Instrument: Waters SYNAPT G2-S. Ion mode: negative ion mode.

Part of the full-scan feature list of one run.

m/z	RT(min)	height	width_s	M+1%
272.959	0.56	1.4e5	5	24
158.978	0.56	4.0e4	5	14
114.988	0.56	9.8e3	6	17
288.937	0.59	1.1e4	5	-
226.966	0.59	8.8e3	7	-
174.956	0.59	6.8e3	5	-
278.915	0.59	6.4e3	5	-
130.966	0.59	2.3e3	6	-
228.967	0.59	2.2e3	6	-
280.913	0.59	1.9e3	5	-
112.985	0.60	1.2e4	3	-
124.007	0.65	1.5e4	4	-
215.033	0.65	4.3e3	3	-
124.991	0.65	2.6e3	6	-
195.051	0.67	2.2e5	4	4
135.030	0.67	3.3e4	4	-
165.040	0.67	1.3e4	4	5
157.036	0.67	1.1e4	4	-
177.040	0.67	1.1e4	4	-
191.056	0.67	7.3e3	3	-
451.111	0.67	6.6e3	3	21
161.045	0.67	5.8e3	4	-
152.002	0.67	4.1e3	3	-
193.035	0.67	3.9e3	6	-
159.030	0.67	3.6e3	4	-
152.986	0.67	3.5e3	3	-
300.040	0.67	3.3e3	3	-
466.125	0.67	2.2e3	3	-
387.115	0.67	2.2e3	4	-
212.024	0.67	2.1e3	6	-
377.086	0.69	7.7e4	4	11
179.056	0.69	2.7e4	5	-
341.109	0.69	1.9e4	4	13
209.030	0.69	7.1e3	4	-
439.081	0.69	5.9e3	4	-
269.055	0.69	5.7e3	4	-
539.139	0.69	5.0e3	4	22
205.035	0.69	3.8e3	3	-
701.194	0.69	3.8e3	4	27
256.991	0.69	2.6e3	3	-
131.035	0.69	2.5e3	4	-
175.025	0.69	2.4e3	4	-
149.045	0.71	2.5e4	4	-
351.057	0.71	2.5e4	4	12
155.010	0.71	3.5e3	3	-
373.040	0.71	2.4e3	4	22
273.029	0.71	2.0e3	3	-
166.018	0.72	5.8e4	5	-
154.998	0.72	8.8e3	5	5
117.019	0.72	3.3e3	6	-
369.105	0.72	3.2e3	4	-
111.020	0.72	2.8e3	6	-
173.057	0.72	2.6e3	6	-
149.009	0.74	3.5e4	5	-
133.014	0.74	1.3e4	4	-
196.029	0.74	8.0e3	5	6
115.003	0.74	5.2e3	7	-
145.014	0.77	1.7e4	5	7
224.024	0.77	9.1e3	5	-
313.018	0.77	8.2e3	5	8
101.024	0.77	6.3e3	5	6
254.982	0.79	2.0e5	3	5
175.025	0.79	4.0e4	3	6
216.909	0.80	2.7e3	8	-
174.041	0.80	2.7e3	3	-
191.020	0.84	1.0e6	7	5
173.009	0.84	4.1e4	7	5
405.030	0.84	2.1e4	5	12
435.960	0.84	7.2e3	5	17
310.970	0.84	5.6e3	5	7
421.003	0.84	5.3e3	5	-
111.009	0.85	5.0e5	6	4
129.019	0.85	2.7e4	12	6
383.048	0.85	6.8e3	5	13
130.998	0.85	6.1e3	10	5
147.030	0.87	5.6e3	8	-
173.987	0.89	2.9e4	3	-
167.021	0.89	1.3e4	5	-
203.997	0.89	8.4e3	4	8
467.093	0.91	4.4e3	5	22
565.061	0.91	2.1e3	8	-
351.057	0.92	9.2e3	5	10
293.034	0.92	6.6e3	4	-
249.007	0.95	7.6e3	5	-
200.986	0.97	2.1e3	5	-
159.030	1.02	1.6e4	5	6
188.056	1.02	1.1e4	4	8
204.981	1.02	6.4e3	8	8
128.035	1.02	4.3e3	4	-
220.976	1.02	4.1e3	4	-
170.046	1.02	2.0e3	5	-
115.040	1.04	6.5e3	5	5
249.007	1.04	5.8e3	4	8
285.062	1.05	2.5e3	5	-
359.099	1.07	2.4e3	4	-
222.992	1.09	1.3e4	3	-
157.014	1.11	1.0e4	6	7
175.025	1.11	7.5e3	5	8
261.026	1.11	2.6e3	5	-
117.019	1.13	5.2e3	4	-
